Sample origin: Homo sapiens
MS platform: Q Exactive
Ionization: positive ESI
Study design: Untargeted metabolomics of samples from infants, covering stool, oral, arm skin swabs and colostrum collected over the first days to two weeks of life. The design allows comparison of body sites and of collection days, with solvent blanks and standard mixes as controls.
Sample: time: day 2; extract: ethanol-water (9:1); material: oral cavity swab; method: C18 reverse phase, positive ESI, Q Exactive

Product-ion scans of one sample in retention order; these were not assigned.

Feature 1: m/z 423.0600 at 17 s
mass/charge | 80.948 | 85.028 | 144.020 | 145.016 | 167.070 | 173.029 | 174.031 | 175.027 | 203.039 | 203.056 | 204.041 | 205.037 | 227.092 | 233.051 | 242.015 | 260.026 | 263.061 | 264.062 | 265.056 | 303.009 | 365.106 | 366.110
RA | 79.79 | 15.42 | 8.15 | 10.28 | 12.06 | 15.16 | 12.22 | 9.90 | 9.09 | 16.31 | 15.22 | 17.03 | 9.26 | 9.09 | 8.22 | 8.62 | 8.96 | 21.28 | 22.42 | 8.14 | 100.00 | 13.75

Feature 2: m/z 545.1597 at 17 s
mass/charge | 143.019 | 155.019 | 161.030 | 173.030 | 185.029 | 203.054 | 227.040 | 232.034 | 245.050 | 246.052 | 253.039 | 262.044 | 263.062 | 275.061 | 305.071 | 306.073 | 313.059 | 317.072 | 335.082 | 365.105 | 366.109 | 425.115
RA | 6.71 | 5.36 | 4.08 | 5.34 | 10.91 | 11.98 | 16.78 | 5.62 | 67.97 | 13.40 | 5.63 | 3.99 | 6.32 | 3.81 | 62.94 | 15.34 | 7.27 | 5.81 | 7.64 | 100.00 | 13.44 | 5.07

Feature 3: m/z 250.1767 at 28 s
mass/charge | 59.050 | 70.065 | 71.069 | 81.034 | 95.049 | 97.065 | 99.044 | 109.065 | 112.087 | 113.090 | 123.081 | 136.062 | 137.059 | 141.055 | 151.039 | 151.075 | 158.129 | 169.086 | 197.081 | 204.134 | 215.092 | 250.176
RA | 4.65 | 100.00 | 4.25 | 3.09 | 3.19 | 2.60 | 5.02 | 4.35 | 56.98 | 3.23 | 2.57 | 2.87 | 2.82 | 2.94 | 26.46 | 4.02 | 14.40 | 3.62 | 7.59 | 4.30 | 5.54 | 7.86

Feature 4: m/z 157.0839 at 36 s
mass/charge | 69.070 | 70.065 | 71.049 | 97.028 | 97.065 | 99.044 | 111.080 | 112.087 | 125.002 | 157.084
RA | 2.07 | 100.00 | 2.75 | 25.39 | 5.02 | 3.15 | 2.24 | 27.37 | 4.20 | 19.98

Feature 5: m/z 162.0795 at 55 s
mass/charge | 56.965 | 69.034 | 71.049 | 80.945 | 81.070 | 83.049 | 85.028 | 91.054 | 95.049 | 99.044 | 105.034 | 107.086 | 109.041 | 116.966 | 117.055 | 118.046 | 125.096 | 127.051 | 135.080 | 138.986 | 139.982 | 144.062
RA | 3.81 | 3.55 | 4.88 | 4.57 | 4.69 | 3.07 | 3.94 | 2.36 | 2.55 | 3.96 | 100.00 | 3.77 | 11.32 | 10.90 | 3.32 | 26.56 | 3.09 | 4.27 | 4.57 | 2.89 | 30.27 | 2.56

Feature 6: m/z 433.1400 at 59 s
mass/charge | 55.995 | 114.091 | 140.068 | 175.037 | 181.050 | 237.149 | 258.918 | 273.065 | 356.365
RA | 7.25 | 14.76 | 100.00 | 9.62 | 53.32 | 11.42 | 8.44 | 12.79 | 8.47

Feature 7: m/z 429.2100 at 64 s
mass/charge | 70.065 | 82.979 | 83.049 | 90.037 | 99.897 | 114.091 | 133.065 | 137.060 | 140.068 | 149.060 | 161.060 | 162.067 | 179.070 | 191.070 | 203.053 | 203.070 | 213.111 | 221.081 | 304.099 | 345.134 | 429.211
RA | 5.06 | 1.75 | 2.55 | 2.00 | 1.81 | 18.24 | 2.35 | 32.23 | 38.43 | 4.23 | 7.66 | 2.81 | 2.69 | 2.33 | 3.71 | 4.28 | 3.24 | 2.91 | 2.18 | 3.13 | 100.00

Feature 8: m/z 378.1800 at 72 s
mass/charge | 85.029 | 93.070 | 121.065 | 137.060 | 155.071 | 166.063 | 181.086 | 182.089 | 199.060 | 199.097 | 200.100
RA | 4.26 | 2.28 | 4.56 | 13.54 | 2.59 | 2.20 | 100.00 | 12.29 | 2.08 | 46.46 | 6.20

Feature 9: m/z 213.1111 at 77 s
mass/charge | 93.070 | 95.049 | 95.085 | 99.044 | 107.086 | 109.065 | 121.101 | 125.060 | 125.096 | 131.086 | 135.080 | 141.055 | 149.096 | 151.076 | 153.091 | 167.034 | 167.107 | 169.086 | 177.091 | 195.066 | 195.102 | 213.110
RA | 19.70 | 8.33 | 7.01 | 8.01 | 24.99 | 12.24 | 7.25 | 11.22 | 9.50 | 7.52 | 19.41 | 13.68 | 18.40 | 19.06 | 24.98 | 9.20 | 7.12 | 33.18 | 16.69 | 7.73 | 37.82 | 100.00

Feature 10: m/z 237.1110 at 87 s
mass/charge | 81.070 | 93.070 | 95.049 | 97.065 | 99.044 | 109.065 | 121.065 | 131.086 | 135.080 | 137.060 | 149.096 | 151.040 | 159.081 | 173.096 | 177.091 | 191.106 | 191.143 | 201.112 | 219.101 | 220.095 | 220.133 | 237.110
RA | 5.30 | 3.66 | 8.02 | 3.97 | 7.21 | 8.70 | 3.73 | 3.56 | 8.49 | 3.93 | 4.90 | 3.85 | 4.09 | 4.57 | 5.27 | 5.02 | 4.23 | 5.83 | 6.97 | 4.57 | 4.31 | 100.00

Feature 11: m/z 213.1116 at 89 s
mass/charge | 85.029 | 85.065 | 93.070 | 95.049 | 95.086 | 99.044 | 107.086 | 109.065 | 111.080 | 121.101 | 125.060 | 125.096 | 131.086 | 135.080 | 149.096 | 153.091 | 154.095 | 167.107 | 168.101 | 177.091 | 195.102 | 213.110
RA | 12.08 | 15.48 | 30.40 | 22.61 | 32.54 | 12.26 | 34.89 | 23.91 | 11.52 | 11.69 | 17.30 | 26.00 | 15.00 | 55.47 | 33.57 | 100.00 | 11.99 | 27.91 | 19.32 | 23.75 | 41.60 | 50.73

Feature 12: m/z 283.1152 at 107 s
mass/charge | 70.065 | 81.070 | 95.049 | 95.085 | 97.065 | 99.044 | 107.085 | 109.065 | 123.081 | 125.060 | 149.096 | 165.090 | 187.112 | 189.091 | 205.122 | 207.102 | 241.016 | 247.132 | 259.026 | 265.141 | 266.145 | 283.115
RA | 0.87 | 0.83 | 1.61 | 1.12 | 0.92 | 3.43 | 0.82 | 1.08 | 1.15 | 1.11 | 0.88 | 1.52 | 0.94 | 1.04 | 1.02 | 1.04 | 1.29 | 2.07 | 1.23 | 30.85 | 4.85 | 100.00
